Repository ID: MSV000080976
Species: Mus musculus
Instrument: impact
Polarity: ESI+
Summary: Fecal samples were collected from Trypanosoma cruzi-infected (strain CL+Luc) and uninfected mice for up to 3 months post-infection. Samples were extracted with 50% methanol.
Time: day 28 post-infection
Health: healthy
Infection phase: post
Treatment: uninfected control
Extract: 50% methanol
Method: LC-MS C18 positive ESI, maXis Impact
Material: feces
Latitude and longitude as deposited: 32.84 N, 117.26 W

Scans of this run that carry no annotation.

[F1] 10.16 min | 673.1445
# large
671.442 117.095 447.298 505.332 175.136 389.252 108.089 157.127 446.289 563.377 99.084 621.417 637.412 463.289 233.177 417.267 115.080 491.324 380.248 475.305 405.246 433.278 438.289 391.231 87.048

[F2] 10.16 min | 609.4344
# large
117.094 447.293 505.336 389.252 563.377 108.090 157.125 409.270 175.135 137.111 87.048 438.290 331.212 233.176
# medium
313.200 115.078

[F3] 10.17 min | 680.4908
# large
439.281 117.094 447.293 410.259 468.301 438.290 526.346 389.250 175.135 380.248 409.266 497.320 391.232 467.305 555.361 381.238 505.333 449.275 678.455 468.799 351.227 497.824 313.198 233.177 677.445
# medium
496.328 133.089 621.419 658.448 438.789 563.378 624.422 460.301 526.846 417.270 352.219

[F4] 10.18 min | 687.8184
# large
447.294 563.377 117.095 505.336 468.305 175.136 672.790 621.420 679.462 389.254 439.282 673.123 497.324 157.125 410.259 467.313 380.247 681.444 526.345 449.276 623.398 409.270 381.237 438.291

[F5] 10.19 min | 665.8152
# large
663.201 663.447 446.286 447.295 117.094 662.950 663.704 409.270 438.292 504.330 417.267 380.249 389.251 388.248 475.308 467.311 175.136 505.335 533.350 405.248 347.207 463.291 417.771
# medium
460.306 496.330 115.080 475.811 446.790 424.275 453.296 663.950 621.420 409.769 431.283 313.201 402.260

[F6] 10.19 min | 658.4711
# large
117.095 108.089 505.335 389.251 175.137 447.293 157.125 233.177 621.422 563.378 87.049 453.299 99.085 115.079 405.244 593.387 651.429 137.110 166.132 656.931 424.268 463.290 419.262
# medium
133.088 535.347 371.239 487.322 656.431

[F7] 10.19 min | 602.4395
# large
438.291 447.295 389.253 409.269 467.311 380.249 505.337 496.332 117.094 409.771 438.790 351.229 175.136 313.201 496.836 525.352 331.212 371.243
# medium
467.812 448.297 186.127 563.377 390.254 554.373 380.751 525.858 157.108 429.288 233.177 342.222 545.368 503.317 487.328 115.079 439.296 322.209

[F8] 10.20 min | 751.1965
# large
117.095 672.786 736.501 175.134 673.122 447.292 749.528 736.168 157.128 505.324 99.083 133.091 177.118 737.503 115.080 687.802 468.301

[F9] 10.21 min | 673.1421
# large
447.294 505.336 389.253 563.375 117.095 621.423 671.442 446.286 475.309 504.331 417.269 313.203

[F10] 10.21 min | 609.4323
# large
447.296 505.337 563.379 389.252 117.095 409.270

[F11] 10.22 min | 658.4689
# large
447.294 505.338 389.253 563.380 117.095 157.126 175.137 621.420 108.090 453.298 482.315 419.263 438.289 409.271 477.305 115.079 424.275 651.432 593.387 233.180 99.084 137.112 429.286

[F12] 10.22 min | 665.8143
# large
446.289 447.294 663.451 663.202 504.328 389.250 662.954 117.095 417.268 505.336 380.250 475.311 388.247 438.290 409.270 467.312 175.137 405.246 463.289 663.700 347.206 533.348 313.202 417.769 563.375 475.810 562.370 157.107 496.333
# medium
351.225 438.795 359.224 446.787 453.299 331.212 157.127

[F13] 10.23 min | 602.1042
# large
447.297 438.291 409.270 389.253 467.312 380.249 117.095 505.337 467.813 496.332 371.244 351.228 438.793 313.201 175.137 409.772
# medium
496.838 563.380 331.212 525.353 186.127 157.109 380.751 429.286 554.373 448.297 390.260 342.224 506.340 233.178 157.125 525.855 445.282 503.323 439.296 322.207

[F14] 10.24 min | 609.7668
# large
447.295 505.336 389.253 563.377 467.313 117.095 331.211 438.290

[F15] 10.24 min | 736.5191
# large
117.093 175.138 721.825 157.125 721.485 99.085 133.090 658.117 447.294 711.451 439.279 505.335 679.458 233.176 549.360 468.303

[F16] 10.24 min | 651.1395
# large
424.275 395.253 649.426 453.294 447.294 389.252 117.094 482.317 438.290 380.248 409.268 419.264 175.136 467.312 511.336 424.777 366.234 361.221 505.337 186.127 395.753 233.179 409.771 482.818 453.797 351.227 477.305 157.107 313.202 511.840 467.812 438.790 431.281 540.354
# medium
621.422 496.331

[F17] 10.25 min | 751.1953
# large
447.288 505.327 117.094 736.833 389.249 736.499 736.168 99.084 737.505 679.457 563.373 721.828 133.089 621.411 418.760 534.343 87.049 409.268 672.785 115.079 175.136 360.216 157.122 721.495 722.160 371.242
# medium
144.080 418.258 438.287 749.513

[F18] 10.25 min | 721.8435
# large
719.472 117.095 424.276 175.137 99.085 115.078 157.125 718.977 447.293 695.453 709.477 409.271 505.339 702.475 87.048 388.242 389.258 402.257 719.219 490.312 563.366 417.260 433.282

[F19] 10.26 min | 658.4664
# large
447.293 389.252 117.095 621.420 505.335 563.374 175.137 651.429 438.288 419.264 477.306

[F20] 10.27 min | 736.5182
# large
117.095 721.492 447.295 721.824 505.337 389.252 454.285 563.376 541.350 438.292 621.422 483.305 175.135 157.125 99.084 409.268 115.079 425.267 380.247

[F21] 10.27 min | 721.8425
# large
117.095 175.136 621.421 157.126 389.251 461.295 108.090 563.381 233.177 433.281 133.089 439.283

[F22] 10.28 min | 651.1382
# large
424.274 453.297 649.426 395.252 447.295 409.270 438.291 117.094 389.253 482.315 380.249 511.339 419.263 366.232 467.311 496.332 477.306 361.224 505.336 409.773 431.284 453.799 438.795 402.262 482.818 175.135 351.228 424.776 395.756 460.301 540.360 511.837 563.381 233.178 313.202 371.242

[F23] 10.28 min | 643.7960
# large
117.095 641.434 640.933 641.181 389.254 563.379 505.339 175.136 447.298 157.127 641.689 621.423 108.090 433.278 115.079 491.322 99.084
# medium
431.282 233.177 137.110 409.272 641.947 313.201 429.278 402.266 438.290 371.244 331.212 87.048

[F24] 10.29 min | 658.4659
# large
447.295 505.339 651.434 482.318 389.253 117.096 419.264 621.420

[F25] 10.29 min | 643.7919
# large
641.189 641.438 447.294 640.936 175.137 389.254 621.424 117.095 505.338 433.277 563.379 641.691 409.269 108.090 607.405
# medium
489.329 375.243 438.289 549.362 157.126

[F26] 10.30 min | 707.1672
# large
117.095 175.136 447.294 157.125 115.079 505.338 366.236 87.050 424.279 233.178 133.090 563.379 687.802 705.483 658.449 409.269 108.091 453.293 658.124 681.449 468.301 433.282 651.433

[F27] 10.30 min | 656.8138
# large
447.294 653.442 505.336 653.780 389.256 651.434 621.422 453.297 117.094 380.247 482.315 419.265 563.381 175.138 477.306 654.111 653.183 438.288 157.126 395.256 409.270 87.049 366.233 622.423 438.789 653.689

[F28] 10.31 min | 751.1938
# large
692.472 721.487 721.828 736.500 692.143 722.160 563.372 706.811 621.418 389.247 736.166 679.456 505.333 747.504 447.292 707.149 175.138 99.086
# medium
736.840 117.095 707.483 349.192 737.503 592.386 409.267 186.130 525.361 157.125 697.440 747.760 505.818

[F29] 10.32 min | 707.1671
# large
117.095 99.084 447.295 389.252 175.136 621.420 505.336 526.341 115.079 449.274 87.049

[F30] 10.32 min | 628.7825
# large
117.096 447.296 621.422 505.337 175.137 389.251 563.379 233.177 87.049 157.126 115.079 108.089 409.269 371.244 137.110 186.126 99.084 525.351 467.315 625.424
# medium
438.289 448.293 433.279 491.319 487.327
